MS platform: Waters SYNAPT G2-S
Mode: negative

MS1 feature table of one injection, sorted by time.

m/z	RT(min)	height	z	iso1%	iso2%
280.166	4.13	3.7e2	-	-	-
323.114	4.13	3.7e2	-	-	-
471.086	4.13	3.4e2	-	-	-
401.182	4.15	2.1e3	-	-	-
379.014	4.15	1.4e3	-	-	-
583.136	4.15	1.2e3	-	-	-
605.117	4.15	1.2e3	-	-	-
507.149	4.15	9.4e2	-	-	-
361.150	4.15	8.4e2	-	-	-
471.189	4.15	6.7e2	-	-	-
347.136	4.16	1.5e3	1	30	-
311.114	4.16	1.3e3	-	-	-
399.166	4.16	7.0e2	-	-	-
477.107	4.16	6.3e2	-	-	-
463.090	4.16	5.2e2	-	-	-
391.150	4.16	4.0e2	-	-	-
241.108	4.16	3.9e2	-	-	-
449.109	4.16	3.6e2	-	-	-
259.153	4.16	3.3e2	-	-	-
418.210	4.18	2.5e3	-	-	-
184.098	4.18	1.6e3	-	-	-
228.124	4.18	8.2e2	-	-	-
271.155	4.18	6.3e2	-	-	-
516.178	4.18	5.2e2	-	-	-
238.891	4.18	4.8e2	-	-	-
375.167	4.20	1.1e3	-	-	-
206.028	4.20	1.0e3	-	-	-
254.856	4.20	9.1e2	-	-	-
196.098	4.20	8.5e2	-	-	-
383.172	4.20	8.2e2	-	-	-
429.214	4.20	7.6e2	-	-	-
411.079	4.20	6.3e2	-	-	-
491.085	4.20	5.8e2	-	-	-
527.051	4.20	3.8e2	-	-	-
266.103	4.21	2.7e3	-	-	-
297.098	4.21	1.3e3	-	-	-
305.125	4.21	1.2e3	-	-	-
239.129	4.21	9.0e2	-	-	-
255.122	4.21	6.6e2	-	-	-
278.879	4.21	5.9e2	-	-	-
307.129	4.21	4.7e2	-	-	-
319.141	4.21	4.6e2	-	-	-
313.165	4.21	4.1e2	-	-	-
489.141	4.24	5.7e3	1	19	-
263.129	4.24	5.1e3	-	-	-
346.133	4.24	1.9e3	-	-	-
219.139	4.24	1.8e3	-	-	-
587.110	4.24	1.5e3	-	-	-
139.076	4.24	1.4e3	-	-	-
331.116	4.24	7.4e2	-	-	-
201.113	4.24	6.5e2	-	-	-
607.133	4.24	6.5e2	-	-	-
345.156	4.24	6.0e2	-	-	-
248.900	4.24	4.1e2	-	-	-
281.103	4.24	3.9e2	-	-	-
289.130	4.24	3.3e2	-	-	-
214.108	4.26	3.6e3	-	-	-
334.058	4.26	1.8e3	-	-	-
377.181	4.26	1.5e3	-	-	-
237.087	4.26	7.2e2	-	-	-
129.092	4.26	5.9e2	-	-	-
236.083	4.28	2.5e3	-	-	-
173.082	4.28	2.0e3	-	-	-
251.129	4.28	1.2e3	-	-	-
280.073	4.28	7.9e2	-	-	-
313.188	4.28	6.3e2	-	-	-
515.084	4.28	5.6e2	-	-	-
489.103	4.28	5.5e2	-	-	-
130.966	4.28	4.1e2	-	-	-
358.052	4.28	3.9e2	-	-	-
352.824	4.28	3.7e2	-	-	-
598.126	4.28	3.4e2	-	-	-
137.024	4.29	2.0e3	1	15	-
371.172	4.29	2.0e3	-	-	-
314.061	4.29	1.0e3	-	-	-
481.138	4.29	6.8e2	-	-	-
399.132	4.29	6.4e2	-	-	-
333.713	4.29	4.1e2	-	-	-
379.035	4.29	4.1e2	-	-	-
429.177	4.29	3.9e2	-	-	-
389.145	4.31	3.4e3	1	19	-
194.082	4.31	3.3e3	-	-	-
184.097	4.31	1.5e3	-	-	-
243.123	4.31	1.2e3	-	-	-
262.070	4.31	5.8e2	-	-	-
278.105	4.31	5.6e2	-	-	-
463.127	4.31	5.5e2	-	-	-
509.097	4.31	4.8e2	-	-	-
373.153	4.31	4.2e2	-	-	-
213.113	4.31	4.0e2	-	-	-
487.115	4.31	3.7e2	-	-	-
311.057	4.33	3.8e3	1	22	-
851.116	4.33	2.7e3	1	37	-
268.038	4.33	2.6e3	-	-	-
1035.209	4.33	2.5e3	-	-	-
522.202	4.33	1.6e3	1	30	-
593.060	4.33	1.5e3	-	-	-
637.050	4.33	9.1e2	1	43	-
403.197	4.33	9.0e2	-	-	-
359.172	4.33	7.3e2	-	-	-
